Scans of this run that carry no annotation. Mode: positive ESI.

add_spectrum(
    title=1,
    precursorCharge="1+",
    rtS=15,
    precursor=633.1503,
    msms={53.0722: 8, 80.9487: 49, 82.9456: 40, 104.9928: 100, 128.9538: 85, 162.9521: 11, 186.9957: 74, 222.9061: 14, 244.9539: 95, 246.9511: 63, 268.9990: 51, 292.9596: 21, 633.1465: 24}
)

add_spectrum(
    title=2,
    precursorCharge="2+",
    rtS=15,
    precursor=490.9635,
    msms={80.9485: 72, 82.9456: 9, 104.9927: 100, 128.9537: 23, 138.9069: 4, 140.9034: 4, 162.9507: 8, 186.9954: 70, 196.8649: 5, 198.8621: 7, 244.9539: 43, 254.8231: 3, 256.8203: 7, 268.9984: 24}
)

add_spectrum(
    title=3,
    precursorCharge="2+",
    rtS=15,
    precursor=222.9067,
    msms={80.9486: 100, 82.9456: 92, 104.9928: 24, 164.9207: 3, 225.0430: 6}
)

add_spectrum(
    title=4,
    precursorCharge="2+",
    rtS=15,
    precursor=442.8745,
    msms={80.9486: 100, 104.9928: 65, 128.9537: 16, 162.9507: 9, 186.9954: 16, 220.9097: 21, 244.9539: 40}
)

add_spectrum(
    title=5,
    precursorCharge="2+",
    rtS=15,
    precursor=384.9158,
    msms={80.9486: 100, 104.9928: 96, 128.9535: 15, 162.9511: 11, 186.9953: 22, 244.9541: 13}
)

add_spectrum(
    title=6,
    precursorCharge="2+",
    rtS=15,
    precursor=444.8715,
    msms={80.9486: 100, 82.9456: 53, 91.0581: 5, 96.9222: 11, 104.9928: 95, 128.9537: 27, 162.9509: 9, 164.9487: 4, 186.9955: 25, 220.9094: 9, 222.9071: 20, 244.9538: 43, 246.9510: 19, 359.0285: 5}
)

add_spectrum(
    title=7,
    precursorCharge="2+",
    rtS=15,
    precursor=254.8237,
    msms={80.9486: 100, 138.9065: 9}
)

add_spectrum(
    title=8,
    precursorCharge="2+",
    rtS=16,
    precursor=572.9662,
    msms={58.2647: 3, 72.9165: 4, 77.4734: 4, 80.9486: 80, 82.9456: 19, 104.9927: 100, 107.9457: 4, 128.9539: 32, 140.9035: 5, 162.9509: 6, 186.9953: 84, 198.8621: 11, 220.9095: 8, 222.8793: 6, 222.9062: 10, 244.9539: 63, 254.8238: 6, 256.8205: 13, 268.9980: 48, 334.0170: 4, 449.5410: 5, 524.4256: 5}
)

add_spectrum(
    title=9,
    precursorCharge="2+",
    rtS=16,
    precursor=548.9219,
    msms={80.9486: 100, 82.9456: 17, 104.9928: 49, 128.9538: 17, 135.0033: 4, 138.9067: 8, 140.9036: 5, 162.9509: 5, 186.9954: 31, 196.8653: 19, 198.8621: 22, 220.9098: 4, 244.9538: 46, 254.8238: 12, 256.8203: 25, 258.8171: 7, 268.9987: 12}
)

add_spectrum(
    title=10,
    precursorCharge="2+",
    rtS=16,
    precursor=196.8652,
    msms={80.9485: 100}
)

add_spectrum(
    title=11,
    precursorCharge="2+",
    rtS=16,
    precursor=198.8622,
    msms={80.9485: 100, 82.9456: 52}
)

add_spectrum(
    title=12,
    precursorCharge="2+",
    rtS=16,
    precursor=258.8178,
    msms={80.9485: 100, 82.9455: 100, 138.9063: 4, 140.9035: 12}
)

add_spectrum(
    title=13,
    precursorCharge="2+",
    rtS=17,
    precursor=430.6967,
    msms={80.9486: 100, 82.9456: 17, 138.9065: 13, 140.9038: 5, 196.8650: 17, 198.8620: 13, 254.8234: 7, 256.8206: 9}
)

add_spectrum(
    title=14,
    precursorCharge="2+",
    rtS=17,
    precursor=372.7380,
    msms={80.9485: 100, 82.9456: 19, 138.9065: 23, 140.9036: 9, 196.8650: 15, 198.8620: 16, 256.8200: 4}
)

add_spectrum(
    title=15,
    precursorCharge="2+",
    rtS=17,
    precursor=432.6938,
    msms={80.9485: 92, 82.9456: 36, 104.9927: 100, 128.9536: 7, 138.9066: 10, 140.9033: 10, 186.9954: 60, 196.8652: 9, 198.8621: 18, 200.8595: 4, 256.8201: 9, 258.8176: 4, 268.9984: 6}
)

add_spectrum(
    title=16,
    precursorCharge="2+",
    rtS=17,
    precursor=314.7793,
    msms={80.9485: 100, 82.9456: 25, 138.9063: 6, 140.9036: 4, 196.8650: 3, 198.8621: 6}
)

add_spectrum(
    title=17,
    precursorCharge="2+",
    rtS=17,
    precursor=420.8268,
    msms={80.9485: 100, 82.9456: 33, 104.9927: 38, 128.9535: 6, 138.9066: 3, 140.9037: 5, 162.9511: 4, 186.9952: 5, 198.8627: 6, 220.9095: 18, 222.9066: 16, 244.9538: 11, 246.9512: 4}
)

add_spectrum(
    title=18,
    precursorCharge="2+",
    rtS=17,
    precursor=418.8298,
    msms={80.9485: 100, 104.9927: 26, 128.9537: 4, 138.9063: 5, 162.9509: 4, 186.9954: 4, 196.8649: 6, 220.9094: 24, 244.9536: 10}
)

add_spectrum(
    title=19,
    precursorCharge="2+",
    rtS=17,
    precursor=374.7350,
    msms={80.9486: 100, 82.9456: 52, 128.9536: 17, 138.9064: 17, 140.9036: 21, 196.8647: 8, 198.8620: 23, 200.8595: 5}
)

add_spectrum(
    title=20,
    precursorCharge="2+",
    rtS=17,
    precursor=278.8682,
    msms={80.9486: 100, 104.9928: 10, 138.9066: 4}
)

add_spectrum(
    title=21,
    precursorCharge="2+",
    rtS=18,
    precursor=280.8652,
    msms={80.9486: 100, 82.9456: 47, 104.9928: 13}
)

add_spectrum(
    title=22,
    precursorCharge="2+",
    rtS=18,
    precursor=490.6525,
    msms={80.9486: 89, 82.9456: 16, 104.9928: 100, 128.9536: 24, 138.9066: 9, 140.9035: 8, 162.9509: 7, 186.9955: 74, 196.8652: 10, 198.8623: 15, 200.8592: 4, 244.9541: 41, 254.8230: 5, 256.8205: 10, 258.8186: 4, 268.9985: 20}
)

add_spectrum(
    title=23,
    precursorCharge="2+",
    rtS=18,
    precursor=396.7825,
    msms={80.9486: 100, 82.9455: 24, 104.9928: 13, 138.9064: 8, 140.9031: 7, 196.8653: 7, 198.8622: 12, 220.9095: 12, 222.9074: 9, 256.8203: 3}
)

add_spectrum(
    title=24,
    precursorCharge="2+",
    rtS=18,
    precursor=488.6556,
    msms={57.5908: 4, 62.9825: 8, 80.9486: 100, 82.9456: 11, 96.9220: 4, 112.1196: 4, 115.4318: 4, 128.9538: 4, 135.0028: 5, 135.1696: 4, 138.9064: 23, 140.9035: 12, 149.0187: 5, 149.9859: 4, 150.9764: 5, 173.7444: 4, 196.8653: 33, 198.8620: 15, 254.8233: 14, 256.8201: 17, 302.9996: 4, 385.2215: 4}
)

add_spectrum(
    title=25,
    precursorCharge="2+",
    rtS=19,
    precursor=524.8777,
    msms={80.9485: 100, 104.9927: 88, 128.9537: 40, 162.9502: 11, 186.9953: 38, 220.9094: 18, 244.9541: 75, 268.9976: 5}
)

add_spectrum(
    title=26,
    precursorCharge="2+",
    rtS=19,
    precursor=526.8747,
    msms={62.9825: 3, 80.9485: 66, 82.9456: 33, 96.9221: 4, 104.9927: 100, 128.9535: 53, 162.9509: 10, 164.9482: 6, 186.9952: 50, 220.9097: 9, 222.9066: 17, 244.9538: 50, 246.9508: 31, 268.9981: 9, 292.3664: 3}
)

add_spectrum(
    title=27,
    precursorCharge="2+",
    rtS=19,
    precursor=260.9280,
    msms={62.9826: 23, 80.9486: 7, 82.9456: 16, 96.9223: 100, 120.9664: 4}
)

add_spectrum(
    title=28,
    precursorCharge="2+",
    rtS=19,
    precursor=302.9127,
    msms={80.9485: 100, 104.9927: 46, 128.9536: 39, 186.9952: 5, 191.0406: 5}
)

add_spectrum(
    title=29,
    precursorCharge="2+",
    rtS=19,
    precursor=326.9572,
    msms={80.9485: 100, 104.9927: 99, 128.9536: 52, 162.9509: 10, 163.0342: 14, 186.9955: 16, 244.9544: 6}
)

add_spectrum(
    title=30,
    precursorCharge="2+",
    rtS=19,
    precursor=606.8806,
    msms={80.9485: 58, 104.9927: 53, 128.9537: 29, 162.9506: 9, 186.9953: 34, 220.9090: 15, 244.9539: 100, 256.8190: 5, 268.9158: 4, 268.9984: 14}
)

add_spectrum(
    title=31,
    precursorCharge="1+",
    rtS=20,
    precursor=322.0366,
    msms={80.9486: 5, 104.9929: 6, 158.0302: 100, 240.0333: 5}
)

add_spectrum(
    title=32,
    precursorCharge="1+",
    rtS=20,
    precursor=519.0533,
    msms={50.9966: 3, 62.9827: 6, 67.0148: 3, 71.0991: 4, 80.9484: 4, 82.9460: 4, 96.9223: 15, 96.9545: 4, 98.9197: 4, 104.9924: 4, 110.8712: 4, 128.9538: 19, 144.9277: 8, 191.0403: 100, 191.0760: 27, 213.0230: 5, 231.0331: 12, 246.9771: 4, 295.0256: 19}
)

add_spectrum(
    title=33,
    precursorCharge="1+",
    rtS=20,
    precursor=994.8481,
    msms={80.9483: 37, 104.9928: 25, 128.9534: 38, 186.9944: 47, 193.1371: 18, 244.9541: 100, 246.9501: 37, 251.7251: 20, 256.9769: 20, 292.9588: 32, 314.8722: 20, 372.9065: 23, 469.9977: 20, 575.8793: 21}
)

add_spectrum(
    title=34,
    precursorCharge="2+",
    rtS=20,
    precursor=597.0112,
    msms={104.9927: 74, 128.9537: 31, 186.9954: 100, 268.9983: 64, 292.9593: 6}
)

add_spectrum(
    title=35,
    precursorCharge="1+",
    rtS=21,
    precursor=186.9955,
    msms={104.9927: 100}
)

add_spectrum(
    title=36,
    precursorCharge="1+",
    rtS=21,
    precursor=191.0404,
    msms={62.9826: 3, 167.0553: 1, 173.0297: 14, 191.0403: 100}
)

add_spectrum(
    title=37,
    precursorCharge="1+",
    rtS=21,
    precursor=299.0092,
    msms={104.9928: 4, 135.0029: 100}
)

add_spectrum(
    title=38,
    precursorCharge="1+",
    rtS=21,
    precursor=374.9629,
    msms={128.9536: 100}
)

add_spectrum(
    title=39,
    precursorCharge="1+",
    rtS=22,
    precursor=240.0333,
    msms={80.9484: 12, 82.9457: 4, 158.0301: 100}
)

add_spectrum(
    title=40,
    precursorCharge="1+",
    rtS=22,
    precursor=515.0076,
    msms={104.9927: 85, 128.9536: 26, 186.9953: 100, 268.9982: 44}
)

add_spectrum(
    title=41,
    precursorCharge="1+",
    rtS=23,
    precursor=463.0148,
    msms={55.0284: 3, 57.9617: 3, 59.0702: 4, 62.9826: 4, 91.0580: 11, 98.9190: 5, 104.9928: 9, 112.1397: 4, 128.9536: 29, 135.0029: 100, 177.0618: 5, 296.2099: 5, 299.0616: 6}
)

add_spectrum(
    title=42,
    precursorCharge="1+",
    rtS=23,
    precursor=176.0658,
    msms={51.9086: 4, 61.0437: 5, 62.9827: 8, 86.9937: 19, 117.0751: 7, 129.0400: 7, 134.0188: 100, 135.0029: 49, 158.0297: 14, 176.0657: 89}
)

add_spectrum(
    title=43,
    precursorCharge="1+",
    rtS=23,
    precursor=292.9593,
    msms={128.9536: 100}
)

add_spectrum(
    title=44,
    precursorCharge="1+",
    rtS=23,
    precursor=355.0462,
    msms={62.9826: 10, 91.0580: 11, 127.0664: 3, 128.9539: 16, 161.8166: 3, 180.8959: 4, 191.0403: 100, 191.0767: 52, 213.0224: 4, 231.0324: 6, 285.0086: 6, 295.0283: 4}
)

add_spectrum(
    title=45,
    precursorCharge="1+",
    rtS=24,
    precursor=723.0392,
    msms={57.0766: 14, 62.9825: 27, 95.9449: 17, 104.9928: 27, 119.0211: 19, 128.9535: 61, 144.9847: 35, 186.9954: 32, 226.9868: 100, 231.9567: 15, 245.7427: 16, 268.9987: 76, 292.9589: 20, 447.0761: 18, 526.3459: 15}
)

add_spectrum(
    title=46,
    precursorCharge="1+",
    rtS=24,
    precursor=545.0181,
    msms={70.9053: 13, 104.9929: 22, 115.0258: 14, 128.9537: 84, 135.0031: 100, 142.1073: 15, 173.0540: 14, 186.9943: 14, 227.2687: 17, 299.0076: 42, 512.1772: 17}
)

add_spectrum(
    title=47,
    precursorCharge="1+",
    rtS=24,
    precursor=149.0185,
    msms={53.0743: 4, 62.9826: 100, 106.8895: 5, 149.0213: 20}
)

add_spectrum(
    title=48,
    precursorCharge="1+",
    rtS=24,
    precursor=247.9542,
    msms={54.9352: 7, 82.9455: 100, 104.0968: 9, 104.9927: 99, 105.9964: 42, 225.0429: 31, 230.1284: 9}
)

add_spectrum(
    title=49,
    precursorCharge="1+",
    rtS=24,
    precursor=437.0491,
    msms={62.9825: 16, 96.9221: 13, 128.9538: 65, 191.0398: 100, 191.0755: 37, 283.9954: 20}
)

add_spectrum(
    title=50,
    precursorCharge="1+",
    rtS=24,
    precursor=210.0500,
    msms={64.9870: 20, 83.0632: 28, 90.0390: 29, 168.0573: 44, 210.0502: 100}
)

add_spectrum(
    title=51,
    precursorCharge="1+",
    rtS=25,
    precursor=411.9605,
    msms={51.8967: 27, 61.0904: 30, 74.0985: 32, 82.9453: 60, 104.9928: 100, 105.9963: 39, 128.9535: 53, 186.9956: 48, 187.0117: 34, 201.0921: 38, 231.0561: 38, 248.0050: 47, 266.7618: 36, 268.0464: 41}
)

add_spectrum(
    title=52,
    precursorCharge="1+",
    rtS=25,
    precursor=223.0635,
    msms={62.9823: 3, 73.0477: 3, 80.9485: 57, 82.9456: 48, 91.0579: 11, 104.9924: 18, 106.8721: 3, 176.9863: 3, 205.1331: 3, 207.0312: 15, 209.0107: 4, 223.0636: 100}
)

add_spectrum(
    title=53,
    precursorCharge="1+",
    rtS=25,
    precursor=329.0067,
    msms={78.9563: 9, 82.9456: 6, 104.9928: 100, 128.9537: 22, 186.9955: 7, 247.0035: 9}
)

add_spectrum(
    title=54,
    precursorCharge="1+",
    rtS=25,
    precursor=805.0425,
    msms={60.9068: 46, 62.9826: 45, 65.0224: 40, 73.9991: 52, 144.9844: 60, 186.9954: 68, 268.9981: 100, 279.7501: 55}
)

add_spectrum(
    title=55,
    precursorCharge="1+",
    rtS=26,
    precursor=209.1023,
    msms={60.0474: 6, 135.0803: 21, 145.8400: 6, 149.0234: 9, 167.0555: 100, 167.1189: 6, 176.0128: 6, 209.1013: 10}
)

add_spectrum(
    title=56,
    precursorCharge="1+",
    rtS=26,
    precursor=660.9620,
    msms={128.9534: 100, 137.8739: 47, 169.1895: 50, 243.2890: 53, 250.9488: 62, 312.3711: 54, 333.3231: 50, 653.9479: 61}
)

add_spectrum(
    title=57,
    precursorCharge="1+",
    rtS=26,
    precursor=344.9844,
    msms={62.9826: 15, 80.0773: 4, 82.9460: 5, 103.0745: 5, 104.9927: 100, 128.9537: 8, 262.9809: 28}
)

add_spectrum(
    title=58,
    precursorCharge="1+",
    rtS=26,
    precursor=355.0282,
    msms={85.0733: 7, 86.9454: 7, 91.0580: 23, 128.9535: 18, 191.0403: 87, 191.0765: 100, 207.0210: 9, 285.0092: 17}
)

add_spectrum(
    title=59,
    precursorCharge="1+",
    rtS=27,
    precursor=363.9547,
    msms={57.5733: 17, 74.6883: 16, 76.1441: 17, 76.1872: 16, 84.4643: 21, 104.9926: 100, 217.5356: 23}
)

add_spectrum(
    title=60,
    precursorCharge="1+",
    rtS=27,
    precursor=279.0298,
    msms={57.9956: 42, 128.9543: 62, 149.0235: 100, 257.7867: 61}
)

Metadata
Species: Homo sapiens
Instrument: Thermo Scientific Q Exactive Orbitrap
Sample: material: cerebrospinal fluid; clinical group: secondary progressive multiple sclerosis; time: run-in start (before transplantation); treatment: intracerebroventricular transplantation of allogeneic neural stem cells; method: lipidomics positive mode; time group: START
Project: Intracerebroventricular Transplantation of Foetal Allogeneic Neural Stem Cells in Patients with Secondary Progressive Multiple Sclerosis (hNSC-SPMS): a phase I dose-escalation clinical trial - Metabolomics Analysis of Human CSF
